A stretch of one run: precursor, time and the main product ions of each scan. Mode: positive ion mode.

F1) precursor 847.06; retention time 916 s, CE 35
mz = { 625.950, 637.373, 646.603, 673.127, 694.959, 697.218, 698.163, 700.092, 713.862, 714.984, 716.027, 728.336, 729.076, 735.238, 748.319, 787.320, 788.531, 791.550, 809.747, 811.038 };
intensity = { 142, 596, 390, 202, 219, 348, 125, 185, 347, 169, 218, 308, 116, 206, 170, 742, 999, 236, 392, 355 };

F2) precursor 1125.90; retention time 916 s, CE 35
mz = { 992.772, 994.215, 1051.922, 1087.533 };
intensity = { 999, 525, 357, 626 };

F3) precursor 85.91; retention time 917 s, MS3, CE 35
mz = { 68.867 };
intensity = { 999 };

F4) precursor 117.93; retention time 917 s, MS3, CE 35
mz = { 71.874 };
intensity = { 999 };

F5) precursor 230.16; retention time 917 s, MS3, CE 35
mz = { 184.054, 202.097 };
intensity = { 999, 154 };

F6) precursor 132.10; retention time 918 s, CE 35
mz = { 85.966 };
intensity = { 999 };

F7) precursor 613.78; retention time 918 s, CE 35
mz = { 393.404, 404.087, 435.298, 449.034, 463.055, 464.377, 465.193, 477.013, 478.663, 482.056, 483.114, 484.058, 495.216, 496.268, 497.020, 498.115, 553.514, 555.065, 556.090, 577.580, 595.124, 596.203 };
intensity = { 192, 219, 103, 84, 73, 556, 247, 92, 234, 294, 361, 244, 121, 207, 416, 999, 254, 499, 858, 267, 130, 336 };

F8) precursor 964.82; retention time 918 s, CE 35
mz = { 399.884, 604.982, 673.885, 753.218, 805.370, 849.073, 874.134, 918.519, 942.617 };
intensity = { 285, 508, 203, 522, 175, 754, 214, 839, 999 };

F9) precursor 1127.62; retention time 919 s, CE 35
mz = { 837.705, 918.135, 1033.437, 1067.426, 1068.363, 1073.030, 1088.938, 1091.131 };
intensity = { 295, 736, 557, 657, 355, 719, 778, 999 };

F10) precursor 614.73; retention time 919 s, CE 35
mz = { 405.188, 415.290, 454.342, 461.287, 463.338, 464.227, 466.004, 467.559, 476.362, 483.393, 484.063, 496.984, 497.678, 499.097, 556.153, 557.412, 568.205, 569.451, 571.361, 576.892, 578.349, 596.958 };
intensity = { 173, 151, 135, 151, 655, 109, 235, 203, 130, 139, 118, 400, 246, 999, 365, 335, 163, 431, 129, 181, 466, 783 };

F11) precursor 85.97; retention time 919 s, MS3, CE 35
mz = { 69.017 };
intensity = { 999 };

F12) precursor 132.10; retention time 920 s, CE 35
mz = { 86.016 };
intensity = { 999 };

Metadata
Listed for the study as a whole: food metagenome, blank sample
Acquired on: LTQ-FT (Thermo Fisher Scientific)
Sample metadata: food: Cheese (Parmesan); organism: food metagenome
Dataset: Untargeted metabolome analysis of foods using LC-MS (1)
